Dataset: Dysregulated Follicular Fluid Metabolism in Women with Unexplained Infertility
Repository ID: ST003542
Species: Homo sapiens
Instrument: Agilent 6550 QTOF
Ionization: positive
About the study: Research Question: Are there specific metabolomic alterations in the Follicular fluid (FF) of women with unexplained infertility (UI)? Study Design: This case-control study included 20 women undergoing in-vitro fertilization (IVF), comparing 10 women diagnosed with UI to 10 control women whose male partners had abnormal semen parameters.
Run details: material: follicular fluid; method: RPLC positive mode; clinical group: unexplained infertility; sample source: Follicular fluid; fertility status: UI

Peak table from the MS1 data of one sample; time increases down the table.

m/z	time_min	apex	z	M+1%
511.403	10.26	4.0e3	-	-
587.421	10.26	3.9e3	-	-
413.332	10.26	3.7e3	-	-
105.068	10.31	9.9e3	-	-
625.576	10.31	8.2e3	-	-
421.360	10.31	7.9e3	-	-
554.468	10.31	7.6e3	-	-
569.410	10.31	7.0e3	-	-
163.145	10.31	6.6e3	-	-
478.385	10.31	6.2e3	-	-
466.416	10.31	5.8e3	-	-
387.177	10.31	5.7e3	-	-
723.576	10.31	5.7e3	-	-
181.155	10.31	5.4e3	-	-
423.374	10.31	5.3e3	-	-
570.408	10.31	5.0e3	-	-
457.358	10.31	4.9e3	-	-
127.146	10.31	4.6e3	-	-
461.389	10.31	4.4e3	-	-
185.063	10.31	4.3e3	-	-
439.371	10.31	4.3e3	-	-
207.170	10.31	4.1e3	-	-
449.387	10.31	4.1e3	-	-
658.546	10.31	4.0e3	-	-
610.424	10.31	3.9e3	-	-
277.211	10.35	9.9e3	-	-
245.222	10.35	9.8e3	-	-
654.522	10.35	9.7e3	1	39
589.437	10.35	8.6e3	-	-
109.099	10.35	8.4e3	-	-
539.434	10.35	8.3e3	-	-
654.553	10.35	8.0e3	-	-
571.426	10.35	7.3e3	-	-
470.445	10.35	7.1e3	-	-
447.374	10.35	7.0e3	-	-
498.442	10.35	7.0e3	1	50
487.407	10.35	6.0e3	-	-
102.126	10.35	6.0e3	-	-
461.354	10.35	6.0e3	-	-
295.222	10.35	5.9e3	-	-
123.115	10.35	5.7e3	-	-
463.369	10.35	5.6e3	-	-
613.433	10.35	5.5e3	-	-
634.485	10.35	5.4e3	-	-
261.217	10.35	5.3e3	-	-
419.228	10.35	5.2e3	-	-
411.424	10.35	5.0e3	-	-
556.432	10.35	5.0e3	-	-
633.447	10.35	5.0e3	-	-
161.130	10.35	4.9e3	-	-
532.346	10.35	4.6e3	-	-
823.593	10.35	4.4e3	-	-
389.335	10.35	4.2e3	-	-
149.130	10.35	4.0e3	-	-
121.099	10.35	3.9e3	-	-
534.363	10.35	3.9e3	-	-
586.416	10.35	3.8e3	-	-
645.488	10.35	3.7e3	-	-
179.140	10.35	3.4e3	-	-
137.130	10.35	3.3e3	-	-
548.457	10.41	1.0e4	-	-
419.380	10.41	8.6e3	-	-
313.269	10.41	7.0e3	-	-
555.434	10.41	6.7e3	-	-
635.455	10.41	6.5e3	-	-
437.390	10.41	6.0e3	-	-
488.392	10.41	5.8e3	-	-
327.248	10.41	5.2e3	-	-
595.427	10.41	5.1e3	-	-
588.506	10.41	5.0e3	-	-
433.393	10.41	4.2e3	-	-
135.114	10.41	4.0e3	-	-
147.114	10.41	3.7e3	-	-
650.533	10.41	3.7e3	-	-
131.083	10.41	3.0e3	-	-
582.500	10.47	9.5e3	-	-
472.430	10.47	9.3e3	1	46
492.397	10.47	9.0e3	1	39
582.463	10.47	7.9e3	-	-
580.424	10.47	7.9e3	-	-
670.553	10.47	7.6e3	-	-
515.439	10.47	6.2e3	-	-
572.513	10.47	5.0e3	-	-
368.381	10.47	4.7e3	-	-
634.530	10.47	4.6e3	-	-
445.360	10.47	4.5e3	-	-
123.078	10.47	4.3e3	-	-
536.461	10.47	4.3e3	-	-
209.149	10.47	3.9e3	-	-
324.212	10.47	3.8e3	-	-
588.433	10.47	3.3e3	-	-
668.570	10.51	8.4e3	-	-
553.475	10.51	6.9e3	-	-
510.403	10.51	6.9e3	-	-
672.560	10.51	6.6e3	-	-
584.516	10.51	6.4e3	-	-
498.480	10.51	6.2e3	-	-
492.433	10.51	5.9e3	-	-
526.472	10.51	5.3e3	-	-
751.608	10.51	5.2e3	-	-
423.460	10.51	5.1e3	-	-
695.501	10.51	5.1e3	-	-
666.552	10.51	3.9e3	-	-
527.474	10.51	3.8e3	-	-
492.469	10.51	3.8e3	-	-
356.237	10.51	3.0e3	-	-
584.415	10.56	7.3e3	-	-
670.582	10.56	7.0e3	-	-
517.452	10.56	6.9e3	-	-
545.482	10.56	6.8e3	-	-
165.088	10.56	6.2e3	-	-
409.377	10.56	6.1e3	-	-
686.455	10.56	6.0e3	-	-
585.422	10.56	5.6e3	-	-
844.602	10.56	4.3e3	-	-
661.519	10.62	8.1e3	1	47
680.569	10.62	6.9e3	-	-
656.567	10.62	6.7e3	-	-
581.508	10.62	5.7e3	-	-
590.504	10.62	5.7e3	-	-
355.279	10.62	5.4e3	-	-
555.506	10.62	4.5e3	-	-
583.405	10.62	4.5e3	-	-
536.492	10.62	4.0e3	-	-
558.504	10.62	3.4e3	-	-
509.496	10.66	9.5e3	-	-
687.534	10.66	8.3e3	1	51
583.463	10.66	4.7e3	-	-
468.468	10.66	4.4e3	-	-
554.545	10.66	3.4e3	-	-
664.531	10.66	3.3e3	-	-
549.401	10.71	9.8e3	-	-
476.358	10.71	9.4e3	-	-
608.457	10.71	7.6e3	-	-
566.403	10.71	6.4e3	-	-
526.511	10.71	6.1e3	-	-
567.410	10.71	6.0e3	-	-
714.491	10.71	4.2e3	-	-
777.489	10.71	3.8e3	-	-
586.428	10.71	3.7e3	-	-
678.496	10.71	3.6e3	-	-
653.437	10.71	3.3e3	-	-
739.511	10.71	3.1e3	-	-
370.251	10.71	2.8e3	-	-
796.603	10.76	7.6e3	1	52
787.653	10.76	6.7e3	1	53
371.259	10.76	5.8e3	-	-
565.396	10.76	5.4e3	-	-
785.506	10.76	4.5e3	-	-
840.628	10.76	4.5e3	-	-
596.596	10.76	3.9e3	-	-
884.653	10.76	3.0e3	-	-
400.279	10.76	2.8e3	-	-
281.290	10.81	9.4e3	-	-
700.519	10.81	8.6e3	-	-
723.039	10.81	6.1e3	-	-
685.554	10.81	5.7e3	1	61
786.500	10.81	5.5e3	-	-
599.493	10.81	3.5e3	-	-
629.449	10.81	3.5e3	-	-
124.998	10.81	3.4e3	-	-
658.512	10.81	2.9e3	-	-
824.634	10.81	2.6e3	-	-
822.554	10.81	2.6e3	-	-
623.495	10.81	2.5e3	-	-
802.527	10.85	7.0e3	1	49
755.592	10.85	6.2e3	-	-
800.568	10.85	5.6e3	-	-
662.563	10.85	4.5e3	-	-
788.516	10.85	4.2e3	-	-
636.545	10.85	4.2e3	-	-
600.508	10.85	3.4e3	-	-
587.537	10.85	3.3e3	-	-
614.560	10.85	1.6e3	-	-
575.494	10.90	5.5e3	-	-
802.577	10.90	4.1e3	-	-
337.268	10.90	2.6e3	-	-
615.486	10.90	2.1e3	-	-
751.038	10.90	2.0e3	-	-
594.576	10.97	7.7e3	1	49
664.577	10.97	4.0e3	1	40
640.576	10.97	3.7e3	1	49
854.558	10.97	3.0e3	1	57
735.646	10.97	2.9e3	-	-
551.494	10.97	2.6e3	1	49
410.755	10.97	2.6e3	-	-
617.503	10.97	2.3e3	-	-
827.652	10.97	1.4e3	-	-
398.756	11.02	3.5e3	2	49
339.284	11.02	3.0e3	-	-
666.593	11.02	1.3e3	-	-
779.041	11.02	8.0e2	-	-
844.519	11.02	6.1e2	-	-
790.561	11.07	1.0e4	1	48
299.232	11.07	3.3e3	1	27
281.222	11.07	1.8e3	-	-
791.042	11.07	1.4e3	-	-
411.763	11.07	1.2e3	-	-
803.044	11.07	9.9e2	-	-
631.612	11.07	8.0e2	-	-
